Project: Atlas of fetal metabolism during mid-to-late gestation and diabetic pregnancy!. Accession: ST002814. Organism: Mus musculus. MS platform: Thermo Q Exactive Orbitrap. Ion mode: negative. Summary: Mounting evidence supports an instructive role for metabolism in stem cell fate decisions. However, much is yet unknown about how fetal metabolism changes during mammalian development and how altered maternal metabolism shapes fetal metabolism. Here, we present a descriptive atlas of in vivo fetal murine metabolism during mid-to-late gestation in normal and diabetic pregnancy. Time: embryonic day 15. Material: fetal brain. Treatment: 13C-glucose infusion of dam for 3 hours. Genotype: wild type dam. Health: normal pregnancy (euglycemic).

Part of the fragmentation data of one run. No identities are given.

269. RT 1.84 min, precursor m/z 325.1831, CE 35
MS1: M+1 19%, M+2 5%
very strong (50-100%): 325.183. medium (4-15%): 183.011.

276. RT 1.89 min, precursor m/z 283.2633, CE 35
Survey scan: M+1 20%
very strong (50-100%): 283.263. weak (0-4%): 283.120	283.157	283.212.

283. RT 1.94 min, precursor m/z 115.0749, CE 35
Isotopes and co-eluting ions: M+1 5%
very strong (50-100%): 115.075. medium (4-15%): 71.012. weak (0-4%): 68.994	71.049	71.917	86.963.

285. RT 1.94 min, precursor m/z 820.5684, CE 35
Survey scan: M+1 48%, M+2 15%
very strong (50-100%): 255.232	281.247. strong (15-50%): 78.957	124.999. medium (4-15%): 152.994	163.015	179.010	253.216. weak (0-4%): 122.984	181.026	195.138	254.220	282.251	283.260.

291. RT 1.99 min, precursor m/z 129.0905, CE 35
very strong (50-100%): 85.064. weak (0-4%): 69.033	86.067	87.043	113.059.

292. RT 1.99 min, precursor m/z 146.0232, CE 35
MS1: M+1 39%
very strong (50-100%): 87.007. strong (15-50%): 53.681	54.686	69.215	74.144	85.028	111.769	123.961.

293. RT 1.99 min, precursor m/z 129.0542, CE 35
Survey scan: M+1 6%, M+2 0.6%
very strong (50-100%): 129.054. strong (15-50%): 58.992	68.994. medium (4-15%): 85.028	101.059.

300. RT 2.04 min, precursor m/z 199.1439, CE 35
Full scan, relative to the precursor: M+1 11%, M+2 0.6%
very strong (50-100%): 181.133. strong (15-50%): 128.995. medium (4-15%): 68.994	135.043	182.137. weak (0-4%): 58.992	146.986	199.145.

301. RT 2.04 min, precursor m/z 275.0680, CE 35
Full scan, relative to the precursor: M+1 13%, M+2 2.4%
very strong (50-100%): 62.963	93.033	151.015. strong (15-50%): 80.973	275.068. medium (4-15%): 181.026. weak (0-4%): 160.023.

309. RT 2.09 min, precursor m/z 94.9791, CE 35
very strong (50-100%): 76.968	94.979.

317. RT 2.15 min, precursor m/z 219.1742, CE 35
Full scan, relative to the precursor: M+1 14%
very strong (50-100%): 219.174. weak (0-4%): 219.081	219.118	219.131	219.255.

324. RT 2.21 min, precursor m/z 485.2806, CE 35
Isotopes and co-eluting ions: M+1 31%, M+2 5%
very strong (50-100%): 485.281. medium (4-15%): 53.921. weak (0-4%): 53.918	469.252.

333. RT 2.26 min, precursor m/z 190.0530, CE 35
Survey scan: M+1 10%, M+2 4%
very strong (50-100%): 142.049	148.042. strong (15-50%): 84.044	87.007	96.080	98.060	190.053. medium (4-15%): 57.033	112.039	172.133. weak (0-4%): 100.039	128.107.

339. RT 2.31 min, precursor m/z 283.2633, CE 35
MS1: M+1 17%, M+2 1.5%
very strong (50-100%): 283.263. weak (0-4%): 166.053.

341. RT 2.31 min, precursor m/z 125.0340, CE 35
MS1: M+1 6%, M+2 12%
very strong (50-100%): 83.990	125.034. strong (15-50%): 56.979. medium (4-15%): 50.526	56.748.

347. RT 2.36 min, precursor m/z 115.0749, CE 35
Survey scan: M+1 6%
very strong (50-100%): 115.075. strong (15-50%): 71.012. weak (0-4%): 59.012	68.994	71.049	75.971.

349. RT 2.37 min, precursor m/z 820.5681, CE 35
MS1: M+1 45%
very strong (50-100%): 255.232	281.248. strong (15-50%): 78.957	124.999. medium (4-15%): 152.994	163.015	179.010	253.216. weak (0-4%): 96.968	127.075	181.026	181.122	282.250	283.261.

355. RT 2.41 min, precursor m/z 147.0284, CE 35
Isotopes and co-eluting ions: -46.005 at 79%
very strong (50-100%): 85.028	87.007	147.028. strong (15-50%): 61.987	86.995	87.043.

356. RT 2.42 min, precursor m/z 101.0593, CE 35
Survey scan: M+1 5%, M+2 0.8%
very strong (50-100%): 56.994	60.992	101.059. medium (4-15%): 73.028	99.041.

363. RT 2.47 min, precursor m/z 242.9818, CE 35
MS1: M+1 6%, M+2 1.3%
very strong (50-100%): 78.957	242.982. medium (4-15%): 62.963	125.034	126.037	148.999	179.010. weak (0-4%): 143.118	171.112	181.134.

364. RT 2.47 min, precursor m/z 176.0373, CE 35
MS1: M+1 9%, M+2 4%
very strong (50-100%): 98.023	128.034. strong (15-50%): 84.044	176.038. medium (4-15%): 110.852	150.022	168.945.

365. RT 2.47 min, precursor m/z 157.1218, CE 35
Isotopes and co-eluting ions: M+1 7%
very strong (50-100%): 157.122. medium (4-15%): 74.023	90.970	113.059	116.070. weak (0-4%): 68.944	114.055	114.091	128.155	139.075.

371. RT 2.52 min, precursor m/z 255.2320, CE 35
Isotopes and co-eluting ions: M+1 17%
very strong (50-100%): 255.232. weak (0-4%): 134.046.

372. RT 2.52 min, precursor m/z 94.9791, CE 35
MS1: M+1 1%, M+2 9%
very strong (50-100%): 76.968	94.979.

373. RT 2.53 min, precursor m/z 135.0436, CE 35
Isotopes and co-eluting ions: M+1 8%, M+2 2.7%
very strong (50-100%): 79.956	109.940	135.043. medium (4-15%): 75.007	90.970	91.054	106.030	107.049	108.020.

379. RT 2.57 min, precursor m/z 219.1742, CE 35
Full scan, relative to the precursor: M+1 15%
very strong (50-100%): 219.174. weak (0-4%): 219.095	219.130	219.209	219.266.

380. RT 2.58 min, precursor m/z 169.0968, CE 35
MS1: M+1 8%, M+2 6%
very strong (50-100%): 169.097. medium (4-15%): 71.012	125.096. weak (0-4%): 53.010	71.938	79.884	82.029	125.059	142.123.

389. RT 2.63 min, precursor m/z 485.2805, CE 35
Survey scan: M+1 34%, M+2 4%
very strong (50-100%): 485.281. medium (4-15%): 53.921	242.982. weak (0-4%): 78.957	113.899	242.756	249.240	434.469	469.252.

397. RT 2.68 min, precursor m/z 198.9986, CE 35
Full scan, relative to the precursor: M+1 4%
very strong (50-100%): 128.995. strong (15-50%): 58.992	68.994	146.986	181.133. weak (0-4%): 57.974	130.991	155.106	166.991.

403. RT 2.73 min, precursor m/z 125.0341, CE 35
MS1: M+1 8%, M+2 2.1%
very strong (50-100%): 125.034. medium (4-15%): 83.990. weak (0-4%): 78.903	86.980	96.958	112.877	119.083.

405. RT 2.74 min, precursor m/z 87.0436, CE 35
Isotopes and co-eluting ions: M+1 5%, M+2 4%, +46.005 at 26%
very strong (50-100%): 87.044. weak (0-4%): 54.191	61.245	81.675.

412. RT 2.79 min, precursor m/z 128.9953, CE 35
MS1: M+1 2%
very strong (50-100%): 58.992	68.994	128.995. medium (4-15%): 57.033	67.017	83.049	85.028	111.044. weak (0-4%): 67.021	85.064.

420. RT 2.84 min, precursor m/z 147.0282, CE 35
very strong (50-100%): 59.012	85.028	87.007	147.028. strong (15-50%): 57.005	61.987	81.924	132.104.

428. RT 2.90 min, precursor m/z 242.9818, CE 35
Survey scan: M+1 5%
very strong (50-100%): 78.958	242.982. strong (15-50%): 179.010. medium (4-15%): 62.963	130.049	143.117	148.999	171.113	181.134	201.123. weak (0-4%): 125.035	126.037	225.148.

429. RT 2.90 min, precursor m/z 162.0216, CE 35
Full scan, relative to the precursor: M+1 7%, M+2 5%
very strong (50-100%): 84.044. strong (15-50%): 60.992	96.965. medium (4-15%): 65.931	99.064	138.133	150.167.

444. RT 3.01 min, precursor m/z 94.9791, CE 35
very strong (50-100%): 76.969	94.979.

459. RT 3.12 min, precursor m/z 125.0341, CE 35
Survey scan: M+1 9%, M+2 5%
very strong (50-100%): 125.034. medium (4-15%): 58.171	58.382	83.990	107.992	114.267.

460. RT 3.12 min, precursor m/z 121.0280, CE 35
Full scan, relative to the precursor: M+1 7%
very strong (50-100%): 121.028. medium (4-15%): 93.033. weak (0-4%): 51.805	78.161	88.134	91.241	108.021.

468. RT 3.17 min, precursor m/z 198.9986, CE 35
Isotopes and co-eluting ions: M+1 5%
very strong (50-100%): 128.995. strong (15-50%): 58.992	68.994. medium (4-15%): 146.986. weak (0-4%): 181.133.

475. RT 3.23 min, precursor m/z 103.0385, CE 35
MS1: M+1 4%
very strong (50-100%): 57.033	103.039. strong (15-50%): 59.012	60.008. weak (0-4%): 59.023	59.049	82.905	85.028	99.911.

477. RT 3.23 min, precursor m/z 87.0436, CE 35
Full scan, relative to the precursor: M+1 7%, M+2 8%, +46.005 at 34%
very strong (50-100%): 87.044. weak (0-4%): 51.601	68.890.

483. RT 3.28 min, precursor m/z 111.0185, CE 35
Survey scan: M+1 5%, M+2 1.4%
very strong (50-100%): 111.018. weak (0-4%): 55.963	67.018	83.012.

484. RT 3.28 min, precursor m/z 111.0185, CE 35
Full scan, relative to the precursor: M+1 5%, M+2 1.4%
very strong (50-100%): 68.994. medium (4-15%): 78.647.

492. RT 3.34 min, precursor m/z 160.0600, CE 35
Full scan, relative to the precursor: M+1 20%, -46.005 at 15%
very strong (50-100%): 60.992	88.039	160.060. strong (15-50%): 72.968	89.023	116.070. medium (4-15%): 59.012	71.012	72.044	98.060	116.017	116.034	143.033.

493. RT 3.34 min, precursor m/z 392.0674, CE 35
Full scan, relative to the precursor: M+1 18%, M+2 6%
very strong (50-100%): 88.039	218.102. strong (15-50%): 146.081. medium (4-15%): 71.012	166.053	198.953. weak (0-4%): 88.018	88.062	116.033.

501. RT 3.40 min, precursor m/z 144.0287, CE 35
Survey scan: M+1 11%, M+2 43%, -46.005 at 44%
very strong (50-100%): 59.012	74.023	87.007	102.055. strong (15-50%): 71.049	73.027.

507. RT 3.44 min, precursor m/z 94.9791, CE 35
very strong (50-100%): 76.968	94.979.

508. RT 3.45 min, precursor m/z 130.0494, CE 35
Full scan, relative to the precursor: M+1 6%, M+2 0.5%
very strong (50-100%): 88.039. medium (4-15%): 130.049. weak (0-4%): 89.042.

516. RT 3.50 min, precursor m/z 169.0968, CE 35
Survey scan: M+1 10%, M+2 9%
very strong (50-100%): 169.097. medium (4-15%): 71.012	81.951	125.096	142.122	150.987. weak (0-4%): 84.096	112.940.

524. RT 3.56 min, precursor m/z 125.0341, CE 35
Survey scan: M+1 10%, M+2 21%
very strong (50-100%): 51.700	61.673	77.184	80.322	103.189	125.034.

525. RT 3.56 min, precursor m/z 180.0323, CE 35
very strong (50-100%): 62.963	151.015. strong (15-50%): 119.049	135.044	163.039. medium (4-15%): 72.992	80.963	108.043	169.177.

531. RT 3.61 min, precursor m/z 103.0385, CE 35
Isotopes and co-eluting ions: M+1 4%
very strong (50-100%): 57.033	59.012	103.038. strong (15-50%): 60.008. medium (4-15%): 59.049	85.028. weak (0-4%): 100.128.

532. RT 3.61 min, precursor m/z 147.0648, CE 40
very strong (50-100%): 59.012	70.028	85.028	87.007	103.919	147.064. strong (15-50%): 50.937	53.968	101.059	140.875.

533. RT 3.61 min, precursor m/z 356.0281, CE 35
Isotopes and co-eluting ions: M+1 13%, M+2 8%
very strong (50-100%): 166.016. medium (4-15%): 79.956.

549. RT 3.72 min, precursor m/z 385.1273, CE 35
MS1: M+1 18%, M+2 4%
very strong (50-100%): 166.016. weak (0-4%): 79.956	106.979.

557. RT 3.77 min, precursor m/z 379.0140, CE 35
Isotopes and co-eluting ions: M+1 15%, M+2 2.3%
very strong (50-100%): 89.023. strong (15-50%): 59.012	71.012	117.018. medium (4-15%): 135.028	160.060	166.017	166.053	168.023. weak (0-4%): 74.023	116.033	161.007	168.011	345.320.

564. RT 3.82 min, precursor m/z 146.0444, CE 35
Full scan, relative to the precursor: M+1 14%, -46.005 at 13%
very strong (50-100%): 59.012	74.023	85.028	102.055	146.044. strong (15-50%): 62.983	84.044.

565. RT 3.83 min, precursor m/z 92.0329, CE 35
very strong (50-100%): 92.033. weak (0-4%): 74.022	90.017.

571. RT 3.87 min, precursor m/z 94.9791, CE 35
very strong (50-100%): 76.968	94.979.

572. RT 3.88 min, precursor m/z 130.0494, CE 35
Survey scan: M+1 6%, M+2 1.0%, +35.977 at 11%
very strong (50-100%): 88.039. medium (4-15%): 58.028	130.049. weak (0-4%): 88.061	89.042.

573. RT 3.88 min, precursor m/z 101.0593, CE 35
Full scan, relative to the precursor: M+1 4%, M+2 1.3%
very strong (50-100%): 56.994	60.992	101.059. medium (4-15%): 99.041. weak (0-4%): 73.028.

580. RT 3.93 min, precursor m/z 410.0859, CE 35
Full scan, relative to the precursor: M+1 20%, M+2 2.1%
very strong (50-100%): 166.016. weak (0-4%): 79.956.

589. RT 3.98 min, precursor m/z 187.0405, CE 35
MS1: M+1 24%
very strong (50-100%): 115.019	187.040. weak (0-4%): 71.012	114.023	116.023	149.985.

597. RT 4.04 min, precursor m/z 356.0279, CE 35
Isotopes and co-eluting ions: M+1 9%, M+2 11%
very strong (50-100%): 166.017. medium (4-15%): 79.956.

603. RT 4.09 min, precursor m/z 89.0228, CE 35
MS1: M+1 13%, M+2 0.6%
very strong (50-100%): 89.023. weak (0-4%): 71.012	87.007.

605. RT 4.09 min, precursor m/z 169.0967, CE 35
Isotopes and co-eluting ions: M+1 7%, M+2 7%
very strong (50-100%): 169.097. medium (4-15%): 71.012	81.952	125.095. weak (0-4%): 54.053	62.023	65.054	130.952	142.123.

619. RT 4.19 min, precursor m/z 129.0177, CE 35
very strong (50-100%): 58.992	67.017	68.994. strong (15-50%): 57.033	85.028	88.039. medium (4-15%): 58.028	83.012	89.023	129.016. weak (0-4%): 58.018	59.013	81.053.

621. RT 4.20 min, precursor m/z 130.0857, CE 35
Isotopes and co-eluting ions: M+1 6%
very strong (50-100%): 130.086. medium (4-15%): 58.028	88.039. weak (0-4%): 59.996	87.043.

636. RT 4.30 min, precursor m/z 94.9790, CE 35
very strong (50-100%): 76.968	94.979.

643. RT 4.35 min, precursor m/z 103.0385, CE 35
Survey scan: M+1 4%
very strong (50-100%): 73.028. strong (15-50%): 103.039. medium (4-15%): 57.033	59.012	60.008. weak (0-4%): 59.024.

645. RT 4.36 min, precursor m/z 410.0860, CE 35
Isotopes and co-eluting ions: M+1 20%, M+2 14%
very strong (50-100%): 166.016. medium (4-15%): 79.956. weak (0-4%): 164.071	166.053.

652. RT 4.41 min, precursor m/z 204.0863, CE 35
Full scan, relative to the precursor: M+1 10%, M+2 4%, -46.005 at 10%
very strong (50-100%): 60.992. strong (15-50%): 88.039. medium (4-15%): 58.028	61.019	130.050	132.065	204.087. weak (0-4%): 71.012	118.030	138.054	142.086	162.076.

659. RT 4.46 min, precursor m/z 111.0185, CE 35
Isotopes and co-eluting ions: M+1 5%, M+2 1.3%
very strong (50-100%): 68.994. strong (15-50%): 85.028. medium (4-15%): 69.022	69.033.

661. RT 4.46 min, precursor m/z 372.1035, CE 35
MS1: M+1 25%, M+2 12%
very strong (50-100%): 128.034.

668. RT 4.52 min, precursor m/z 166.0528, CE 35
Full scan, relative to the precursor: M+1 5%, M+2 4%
very strong (50-100%): 81.952. strong (15-50%): 79.956	81.959	82.959	94.979. medium (4-15%): 56.979	61.987	68.994	153.004	158.028.

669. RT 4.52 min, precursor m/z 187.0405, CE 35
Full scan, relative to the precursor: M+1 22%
very strong (50-100%): 187.040. strong (15-50%): 115.019. medium (4-15%): 125.071	127.049	145.060. weak (0-4%): 58.028	71.012	102.054	114.023	116.022.

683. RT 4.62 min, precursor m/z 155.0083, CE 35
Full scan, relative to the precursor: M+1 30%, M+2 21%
very strong (50-100%): 111.019. medium (4-15%): 112.022.

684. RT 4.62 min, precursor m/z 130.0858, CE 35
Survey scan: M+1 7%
very strong (50-100%): 130.086. weak (0-4%): 84.080.

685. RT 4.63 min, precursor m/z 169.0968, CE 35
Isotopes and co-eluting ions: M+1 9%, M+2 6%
very strong (50-100%): 169.097. medium (4-15%): 71.012	94.979	125.096	130.085. weak (0-4%): 61.897	79.956	88.908	94.985	148.066.

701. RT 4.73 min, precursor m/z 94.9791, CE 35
very strong (50-100%): 76.968	94.979.

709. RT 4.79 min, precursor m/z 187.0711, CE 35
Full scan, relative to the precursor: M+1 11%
very strong (50-100%): 125.070	127.050	145.060. strong (15-50%): 58.028	169.061	187.071. medium (4-15%): 101.070	115.019	128.034	143.081	148.042. weak (0-4%): 84.044	125.095	143.070.

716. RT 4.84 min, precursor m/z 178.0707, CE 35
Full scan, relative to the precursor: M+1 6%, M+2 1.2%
very strong (50-100%): 60.992. medium (4-15%): 116.070.

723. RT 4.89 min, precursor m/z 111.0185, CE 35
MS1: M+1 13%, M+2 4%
very strong (50-100%): 111.018. strong (15-50%): 83.012. weak (0-4%): 55.018	58.019.

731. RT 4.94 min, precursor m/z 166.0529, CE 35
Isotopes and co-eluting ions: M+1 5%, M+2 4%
very strong (50-100%): 166.053. strong (15-50%): 79.956. medium (4-15%): 68.994. weak (0-4%): 80.964	122.966.

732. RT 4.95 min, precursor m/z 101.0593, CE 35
very strong (50-100%): 56.994	60.992	101.059. medium (4-15%): 73.028	99.041. weak (0-4%): 61.987.

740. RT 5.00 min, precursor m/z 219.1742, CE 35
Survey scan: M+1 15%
very strong (50-100%): 219.174. weak (0-4%): 131.045.

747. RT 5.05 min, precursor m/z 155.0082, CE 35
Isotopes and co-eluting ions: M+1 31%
very strong (50-100%): 111.019. strong (15-50%): 109.039	112.022. medium (4-15%): 93.044	137.034. weak (0-4%): 110.990	155.009.

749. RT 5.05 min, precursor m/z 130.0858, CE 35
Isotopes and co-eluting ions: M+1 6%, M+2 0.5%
very strong (50-100%): 130.086. weak (0-4%): 130.044	130.106	130.121	130.132.

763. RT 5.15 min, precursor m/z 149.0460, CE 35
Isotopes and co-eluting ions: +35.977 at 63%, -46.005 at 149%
very strong (50-100%): 149.044. strong (15-50%): 71.012	89.023. medium (4-15%): 76.090	92.948	100.030	110.842.

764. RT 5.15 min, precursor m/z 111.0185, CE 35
very strong (50-100%): 68.994. medium (4-15%): 50.496	51.877	52.832	94.929	101.631.

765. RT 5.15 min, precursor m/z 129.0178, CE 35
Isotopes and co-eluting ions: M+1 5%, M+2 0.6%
very strong (50-100%): 58.992	67.017. strong (15-50%): 57.033	68.994	85.028. medium (4-15%): 71.012	83.012	99.007	129.018. weak (0-4%): 55.017	73.028	85.064.
